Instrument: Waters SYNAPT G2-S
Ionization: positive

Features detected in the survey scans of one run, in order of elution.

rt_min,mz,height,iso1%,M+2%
7.83,510.262,4.8e2,-,-
7.83,174.090,3.4e2,-,-
7.83,280.096,3.3e2,-,-
7.83,109.102,2.3e2,-,-
7.89,239.163,1.2e3,-,-
7.89,466.297,5.3e2,-,-
7.89,337.198,5.2e2,-,-
7.89,165.992,3.3e2,-,-
7.89,309.199,2.8e2,-,-
7.97,337.234,1.5e3,-,-
7.97,149.097,1.2e3,-,-
7.97,285.204,9.6e2,-,-
7.97,323.219,3.0e2,-,-
7.97,174.082,2.6e2,-,-
7.97,135.046,1.6e2,-,-
8.03,124.965,1.2e3,-,-
8.03,253.141,1.1e3,-,-
8.03,383.182,2.8e2,-,-
8.03,220.936,2.8e2,-,-
8.03,429.244,2.8e2,-,-
8.11,175.133,9.8e2,-,-
8.11,436.343,8.8e2,39,-
8.11,283.189,6.6e2,-,-
8.11,367.244,4.6e2,-,-
8.11,355.283,2.8e2,-,-
8.11,251.162,2.6e2,-,-
8.11,189.115,2.4e2,-,-
8.16,286.309,1.5e3,-,-
8.16,126.960,4.4e2,-,-
8.16,301.159,3.5e2,-,-
8.16,221.163,2.9e2,-,-
8.16,265.177,2.6e2,-,-
8.22,249.184,1.2e3,-,-
8.22,325.199,9.9e2,-,-
8.22,385.178,4.6e2,-,-
8.22,100.510,3.4e2,-,-
8.22,249.146,3.2e2,-,-
8.22,339.216,2.8e2,-,-
8.22,265.142,2.8e2,-,-
8.22,180.103,2.1e2,-,-
8.30,299.219,1.8e3,-,-
8.30,100.958,1.4e3,-,-
8.30,321.203,1.0e3,-,-
8.30,156.043,6.5e2,-,-
8.30,329.208,5.9e2,-,-
8.36,309.183,1.1e3,-,-
8.36,319.225,7.7e2,-,-
8.36,213.113,5.3e2,-,-
8.36,311.127,4.6e2,-,-
8.36,329.211,4.3e2,-,-
8.44,360.362,1.6e3,-,-
8.44,293.209,9.2e2,-,-
8.44,239.087,4.4e2,-,-
8.44,209.153,3.9e2,-,-
8.49,263.198,1.4e3,-,-
8.49,133.064,9.7e2,-,-
8.49,133.975,2.6e2,-,-
8.49,119.090,2.5e2,-,-
8.49,164.930,2.4e2,-,-
8.57,381.110,1.8e3,-,-
8.57,163.075,6.8e2,-,-
8.57,105.034,6.2e2,-,-
8.57,191.105,4.4e2,-,-
8.57,235.166,3.6e2,-,-
8.57,321.243,3.4e2,-,-
8.57,207.098,2.8e2,-,-
8.57,397.324,2.5e2,-,-
8.57,251.123,2.3e2,-,-
8.57,104.071,2.2e2,-,-
8.57,262.867,1.9e2,-,-
8.63,395.238,1.4e3,-,-
8.63,351.192,6.3e2,-,-
8.69,317.208,1.8e3,-,-
8.69,561.360,1.5e3,-,-
8.69,281.172,7.9e2,-,-
8.69,291.193,4.5e2,-,-
8.77,194.119,7.2e2,-,-
8.77,322.868,3.9e2,-,-
8.77,225.111,2.3e2,-,-
8.77,256.265,2.3e2,-,-
8.83,551.326,2.0e3,-,-
8.83,277.214,1.4e3,-,-
8.83,368.871,3.4e2,-,-
8.91,349.234,7.2e2,-,-
8.91,295.189,6.1e2,-,-
8.96,345.238,1.6e3,-,-
8.96,321.239,1.3e3,-,-
8.96,595.381,1.2e3,-,-
8.96,550.431,1.2e3,42,-
8.96,343.223,8.1e2,-,-
8.96,766.534,7.4e2,-,-
8.96,226.159,4.9e2,-,-
8.96,592.375,4.0e2,-,-
8.96,215.089,3.1e2,-,-
9.04,291.230,1.8e3,-,-
9.04,663.464,1.2e3,-,-
9.04,350.266,8.2e2,-,-
9.04,429.239,5.3e2,-,-
9.10,438.286,1.1e3,-,-
9.10,575.410,8.8e2,-,-
9.10,242.848,7.1e2,-,-
9.10,103.076,3.6e2,-,-
9.10,221.076,3.5e2,-,-
9.10,409.257,3.3e2,-,-
9.10,427.209,3.2e2,-,-
9.10,282.279,2.8e2,-,-
9.16,315.229,1.6e3,-,-
9.16,511.335,8.5e2,-,-
9.16,315.189,5.8e2,-,-
9.16,368.427,5.2e2,-,-
9.16,325.235,4.2e2,-,-
9.16,498.900,3.9e2,-,-
9.16,172.154,3.7e2,-,-
9.16,592.815,3.3e2,-,-
9.24,305.246,1.3e3,32,-
9.24,307.224,5.7e2,-,-
9.24,319.223,5.5e2,-,-
9.24,524.824,4.9e2,-,-
9.24,300.886,4.8e2,-,-
9.24,369.261,4.2e2,-,-
9.24,149.083,3.2e2,-,-
9.24,289.177,2.6e2,-,-
9.24,190.097,2.6e2,-,-
9.24,838.840,2.4e2,-,-
9.24,249.048,2.3e2,-,-
9.30,374.302,1.8e3,-,-
9.30,279.093,1.2e3,-,-
9.30,677.477,8.8e2,-,-
9.30,151.097,7.0e2,-,-
9.30,321.242,6.9e2,-,-
9.30,290.075,3.4e2,-,-
9.30,284.297,2.3e2,-,-
9.30,241.106,2.2e2,-,-
9.38,137.107,7.7e2,-,-
9.38,220.113,7.4e2,-,-
9.38,441.296,6.4e2,-,-
9.38,136.048,5.5e2,-,-
9.38,251.126,4.7e2,-,-
9.38,446.887,4.6e2,-,-
9.38,241.177,3.8e2,-,-
9.38,302.078,3.5e2,-,-
9.38,221.116,3.4e2,-,-
9.38,338.341,3.4e2,-,-
9.38,141.067,3.2e2,-,-
9.38,308.207,3.2e2,-,-
9.38,692.834,2.9e2,-,-
9.38,158.030,2.3e2,-,-
9.38,149.107,2.2e2,-,-
9.43,103.956,1.9e3,-,-
9.43,199.181,1.1e3,-,-
9.43,114.067,1.1e3,-,-
9.43,245.100,9.5e2,-,-
9.43,319.261,8.3e2,-,-
9.43,236.168,7.5e2,-,-
9.43,347.292,7.0e2,-,-
9.43,331.208,6.0e2,-,-
9.43,128.954,6.0e2,-,-
9.43,146.981,5.6e2,-,-
9.43,130.066,5.4e2,-,-
9.43,305.156,4.9e2,-,-
9.43,351.253,4.5e2,-,-
9.43,185.889,4.4e2,-,-
9.43,373.220,4.2e2,-,-
9.43,333.278,4.1e2,-,-
9.43,388.851,3.2e2,-,-
9.43,277.141,3.2e2,-,-
9.43,556.860,3.1e2,-,-
9.43,265.141,3.0e2,-,-
9.43,182.057,2.8e2,-,-
9.43,592.811,2.7e2,-,-
9.43,156.987,2.6e2,-,-
9.43,307.151,2.1e2,-,-
9.43,171.120,1.4e2,-,-
9.51,171.150,2.0e3,-,-
9.51,261.110,1.6e3,21,-
9.51,187.127,1.4e3,-,-
9.51,373.235,1.4e3,-,-
9.51,327.229,1.2e3,-,-
9.51,261.131,1.0e3,-,-
9.51,105.955,1.0e3,-,-
9.51,252.877,9.5e2,-,-
9.51,320.864,8.7e2,-,-
9.51,271.189,8.5e2,-,-
9.51,339.251,7.3e2,-,-
9.51,352.897,7.3e2,-,-
9.51,207.111,7.1e2,-,-
9.51,111.092,6.7e2,-,-
9.51,273.094,4.6e2,-,-
9.51,167.080,4.3e2,-,-
9.51,371.256,4.1e2,-,-
9.51,603.443,4.1e2,-,-
9.51,164.119,4.0e2,-,-
9.51,104.071,4.0e2,-,-
9.51,232.897,3.9e2,-,-
9.51,310.834,3.9e2,-,-
9.51,267.158,3.2e2,-,-
9.51,207.098,3.1e2,-,-
9.51,268.850,3.1e2,-,-
9.51,155.155,3.1e2,-,-
9.51,228.268,3.0e2,-,-
